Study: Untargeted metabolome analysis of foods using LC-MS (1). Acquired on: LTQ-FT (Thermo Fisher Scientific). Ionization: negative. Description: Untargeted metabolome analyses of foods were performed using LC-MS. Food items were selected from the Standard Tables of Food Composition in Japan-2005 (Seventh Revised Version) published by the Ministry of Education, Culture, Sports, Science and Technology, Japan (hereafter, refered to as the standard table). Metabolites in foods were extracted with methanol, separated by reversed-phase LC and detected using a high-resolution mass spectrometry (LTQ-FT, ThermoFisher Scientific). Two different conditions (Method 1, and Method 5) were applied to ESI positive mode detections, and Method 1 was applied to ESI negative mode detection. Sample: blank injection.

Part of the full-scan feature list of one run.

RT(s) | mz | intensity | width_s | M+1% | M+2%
3438 | 281.070 | 5.0e2 | 59 | - | -
3444 | 319.195 | 6.0e2 | 21 | - | -
3444 | 449.221 | 5.9e2 | 33 | - | -
3444 | 359.207 | 5.7e2 | 125 | - | -
3444 | 1266.987 | 5.3e2 | 62 | - | -
3447 | 690.572 | 1.3e3 | 44 | - | -
3447 | 613.845 | 1.0e3 | 33 | - | -
3447 | 435.242 | 8.6e2 | 124 | - | -
3447 | 424.974 | 8.1e2 | 33 | - | -
3447 | 564.280 | 7.3e2 | 534 | - | -
3447 | 1348.947 | 4.7e2 | 24 | - | -
3450 | 424.980 | 8.8e2 | 18 | - | -
3453 | 1365.977 | 8.9e2 | 21 | - | -
3453 | 373.241 | 6.1e2 | 173 | - | -
3453 | 562.662 | 4.8e2 | 27 | - | -
3456 | 520.969 | 5.6e2 | 24 | - | -
3456 | 558.586 | 4.6e2 | 24 | - | -
3459 | 613.838 | 1.1e3 | 21 | - | -
3459 | 789.220 | 8.2e2 | 42 | - | -
3459 | 449.944 | 7.7e2 | 258 | - | -
3465 | 435.206 | 4.9e2 | 76 | - | -
3468 | 367.194 | 6.0e2 | 44 | - | -
3471 | 690.548 | 1.0e3 | 21 | - | -
3471 | 613.816 | 7.3e2 | 24 | - | -
3471 | 502.228 | 7.2e2 | 23 | - | -
3471 | 372.002 | 5.5e2 | 41 | - | -
3474 | 1182.980 | 5.7e2 | 15 | - | -
3474 | 422.302 | 4.6e2 | 32 | - | -
3477 | 690.560 | 1.2e3 | 41 | - | -
3477 | 424.960 | 6.1e2 | 41 | - | -
3479 | 229.126 | 1.4e3 | 18 | - | -
3479 | 516.730 | 6.0e2 | 74 | - | -
3479 | 377.218 | 5.4e2 | 38 | - | -
3482 | 219.846 | 8.2e2 | 59 | - | -
3482 | 552.461 | 7.9e2 | 15 | - | -
3482 | 670.717 | 5.3e2 | 17 | - | -
3485 | 450.225 | 7.1e2 | 246 | - | -
3485 | 394.618 | 6.9e2 | 17 | - | -
3485 | 502.237 | 5.5e2 | 29 | - | -
3488 | 424.975 | 6.5e2 | 12 | - | -
3488 | 520.968 | 5.5e2 | 29 | - | -
3491 | 261.153 | 9.8e2 | 15 | - | -
3491 | 958.413 | 5.0e2 | 32 | - | -
3494 | 367.194 | 5.5e2 | 50 | - | -
3497 | 613.828 | 1.1e3 | 15 | - | -
3497 | 752.563 | 6.3e2 | 21 | - | -
3497 | 394.602 | 6.2e2 | 27 | - | -
3500 | 483.075 | 1.2e3 | 1238 | - | -
3500 | 517.597 | 7.1e2 | 30 | - | -
3500 | 519.965 | 7.0e2 | 53 | - | -
3500 | 1365.975 | 7.0e2 | 12 | - | -
3500 | 1082.982 | 5.5e2 | 21 | - | -
3500 | 359.207 | 5.3e2 | 70 | - | -
3503 | 403.252 | 5.0e2 | 21 | - | -
3506 | 613.814 | 1.3e3 | 24 | - | -
3506 | 690.535 | 1.2e3 | 18 | - | -
3506 | 394.595 | 8.7e2 | 18 | - | -
3506 | 424.949 | 7.7e2 | 18 | - | -
3506 | 527.077 | 5.4e2 | 68 | - | -
3509 | 1381.027 | 9.5e2 | 30 | - | -
3509 | 450.789 | 7.1e2 | 114 | - | -
3509 | 670.717 | 6.5e2 | 35 | - | -
3509 | 422.301 | 5.7e2 | 18 | - | -
3509 | 448.542 | 5.5e2 | 27 | - | -
3515 | 1266.986 | 5.0e2 | 18 | - | -
3515 | 849.073 | 4.9e2 | 47 | - | -
3518 | 230.986 | 1.8e3 | 47 | - | -
3521 | 305.179 | 1.8e3 | 47 | - | -
3521 | 449.221 | 7.3e2 | 56 | - | -
3521 | 747.872 | 6.2e2 | 85 | - | -
3521 | 565.610 | 5.4e2 | 27 | - | -
3524 | 424.943 | 7.3e2 | 41 | - | -
3527 | 613.802 | 1.2e3 | 35 | - | -
3527 | 552.424 | 8.1e2 | 44 | - | -
3527 | 789.167 | 7.9e2 | 27 | - | -
3527 | 403.216 | 7.6e2 | 141 | - | -
3527 | 516.730 | 6.2e2 | 32 | - | -
3527 | 552.415 | 5.0e2 | 29 | - | -
3530 | 750.994 | 8.1e2 | 409 | - | -
3535 | 230.986 | 1.3e3 | 14 | - | -
3535 | 357.247 | 6.5e2 | 59 | - | -
3538 | 451.072 | 5.5e2 | 56 | - | -
3541 | 690.547 | 1.3e3 | 32 | - | -
3541 | 502.220 | 6.1e2 | 26 | - | -
3544 | 303.163 | 1.1e3 | 26 | - | -
3544 | 683.709 | 5.8e2 | 23 | - | -
3547 | 394.601 | 8.6e2 | 23 | - | -
3547 | 369.210 | 5.0e2 | 32 | - | -
3550 | 1348.941 | 1.1e3 | 102 | - | -
3550 | 289.184 | 9.7e2 | 94 | - | -
3550 | 453.252 | 6.4e2 | 85 | - | -
3550 | 407.283 | 5.1e2 | 20 | - | -
3556 | 387.221 | 7.9e2 | 105 | - | -
3559 | 613.825 | 1.2e3 | 32 | - | -
3559 | 394.606 | 5.8e2 | 38 | - | -
3562 | 613.805 | 1.2e3 | 15 | - | -
3562 | 424.945 | 8.3e2 | 15 | - | -
3562 | 421.226 | 8.1e2 | 46 | - | -
3562 | 394.592 | 7.8e2 | 15 | - | -
3562 | 516.731 | 6.5e2 | 38 | - | -
3562 | 1381.020 | 5.8e2 | 15 | - | -
3562 | 842.120 | 4.9e2 | 32 | - | -
3564 | 448.543 | 6.8e2 | 23 | - | -
3564 | 519.965 | 6.6e2 | 46 | - | -
3567 | 303.163 | 1.6e3 | 26 | - | -
3567 | 421.263 | 9.5e2 | 129 | - | -
3567 | 367.194 | 5.8e2 | 38 | - | -
3570 | 552.435 | 1.1e3 | 44 | - | -
3570 | 303.200 | 8.8e2 | 132 | - | -
3570 | 394.598 | 8.2e2 | 70 | - | -
3570 | 405.268 | 4.9e2 | 55 | - | -
3573 | 480.174 | 9.4e2 | 1333 | - | -
3573 | 219.845 | 7.5e2 | 91 | - | -
3573 | 520.090 | 7.5e2 | 73 | - | -
3573 | 460.365 | 5.0e2 | 20 | - | -
3579 | 424.957 | 7.2e2 | 67 | - | -
3579 | 502.217 | 5.8e2 | 17 | - | -
3582 | 690.553 | 1.1e3 | 32 | - | -
3582 | 527.078 | 5.2e2 | 14 | - | -
3582 | 417.195 | 5.0e2 | 26 | - | -
3585 | 670.718 | 8.2e2 | 99 | - | -
3585 | 552.443 | 7.8e2 | 20 | - | -
3588 | 289.184 | 7.4e2 | 32 | - | -
3588 | 367.194 | 7.1e2 | 76 | - | -
3588 | 394.608 | 6.0e2 | 32 | - | -
3591 | 443.224 | 5.2e2 | 17 | - | -
3594 | 451.072 | 8.0e2 | 73 | - | -
3599 | 552.447 | 6.9e2 | 18 | - | -
3599 | 317.197 | 5.3e2 | 15 | - | -
3602 | 406.902 | 1.1e3 | 123 | - | -
3602 | 424.944 | 6.7e2 | 32 | - | -
3602 | 552.424 | 6.4e2 | 23 | - | -
3602 | 449.221 | 5.7e2 | 26 | - | -
3605 | 449.382 | 6.3e2 | 164 | - | -
3608 | 448.262 | 8.1e2 | 896 | - | -
3608 | 957.137 | 8.0e2 | 533 | - | -
3608 | 527.076 | 6.2e2 | 47 | - | -
3611 | 613.812 | 1.4e3 | 15 | - | -
3611 | 690.539 | 1.4e3 | 18 | - | -
3611 | 424.950 | 9.9e2 | 18 | - | -
3611 | 460.360 | 5.1e2 | 41 | - | -
3617 | 552.138 | 5.7e2 | 44 | - | -
3617 | 419.247 | 5.5e2 | 97 | - | -
3617 | 422.798 | 5.1e2 | 59 | - | -
3617 | 357.192 | 5.1e2 | 21 | - | -
3620 | 789.195 | 8.1e2 | 26 | - | -
3620 | 492.126 | 4.9e2 | 29 | - | -
3623 | 424.960 | 8.3e2 | 64 | - | -
3623 | 502.218 | 6.8e2 | 29 | - | -
3623 | 417.195 | 5.5e2 | 32 | - | -
3626 | 317.215 | 6.3e2 | 62 | - | -
3635 | 289.184 | 1.0e3 | 56 | - | -
3638 | 613.835 | 1.0e3 | 20 | - | -
3638 | 394.614 | 7.3e2 | 32 | - | -
3640 | 502.222 | 6.5e2 | 17 | - | -
3643 | 467.232 | 7.3e2 | 79 | - | -
3646 | 552.138 | 6.0e2 | 12 | - | -
3649 | 1381.059 | 9.0e2 | 23 | - | -
3649 | 1109.929 | 6.9e2 | 18 | - | -
3649 | 460.365 | 5.7e2 | 67 | - | -
3652 | 424.971 | 7.7e2 | 38 | - | -
3658 | 403.216 | 8.1e2 | 102 | - | -
3658 | 405.231 | 5.2e2 | 35 | - | -
3658 | 373.241 | 5.0e2 | 64 | - | -
3661 | 690.568 | 1.0e3 | 38 | - | -
3661 | 552.457 | 8.2e2 | 44 | - | -
3667 | 963.544 | 8.2e2 | 765 | - | -
3667 | 520.090 | 7.0e2 | 93 | - | -
3667 | 221.843 | 6.9e2 | 47 | - | -
3670 | 450.788 | 7.6e2 | 20 | - | -
3672 | 421.263 | 8.4e2 | 32 | - | -
3672 | 219.846 | 6.6e2 | 23 | - | -
3672 | 521.092 | 5.3e2 | 20 | - | -
3678 | 520.967 | 5.8e2 | 26 | - | -
3678 | 375.257 | 5.7e2 | 58 | - | -
3678 | 393.213 | 4.7e2 | 41 | - | -
3681 | 613.800 | 1.3e3 | 32 | - | -
3681 | 690.523 | 1.2e3 | 32 | - | -
3681 | 317.179 | 9.9e2 | 70 | - | -
3681 | 219.845 | 9.4e2 | 61 | - | -
3681 | 517.597 | 5.4e2 | 29 | - | -
3681 | 394.582 | 4.7e2 | 18 | - | -
3687 | 552.419 | 1.1e3 | 21 | - | -
3687 | 460.353 | 7.6e2 | 32 | - | -
3687 | 243.142 | 7.1e2 | 32 | - | -
3687 | 394.589 | 6.7e2 | 27 | - | -
3693 | 1343.904 | 1.3e3 | 102 | - | -
3693 | 448.542 | 7.3e2 | 108 | - | -
3693 | 516.729 | 7.0e2 | 111 | - | -
3693 | 424.951 | 5.6e2 | 21 | - | -
3696 | 403.252 | 6.4e2 | 85 | - | -
3696 | 752.563 | 6.2e2 | 38 | - | -
3696 | 670.717 | 5.6e2 | 35 | - | -
3696 | 417.231 | 4.6e2 | 55 | - | -
3699 | 424.942 | 7.6e2 | 30 | - | -
3699 | 317.197 | 7.0e2 | 73 | - | -
3702 | 453.253 | 7.0e2 | 29 | - | -
3705 | 275.168 | 1.5e3 | 90 | - | -
3705 | 613.810 | 1.4e3 | 64 | - | -
3708 | 690.537 | 1.3e3 | 64 | - | -
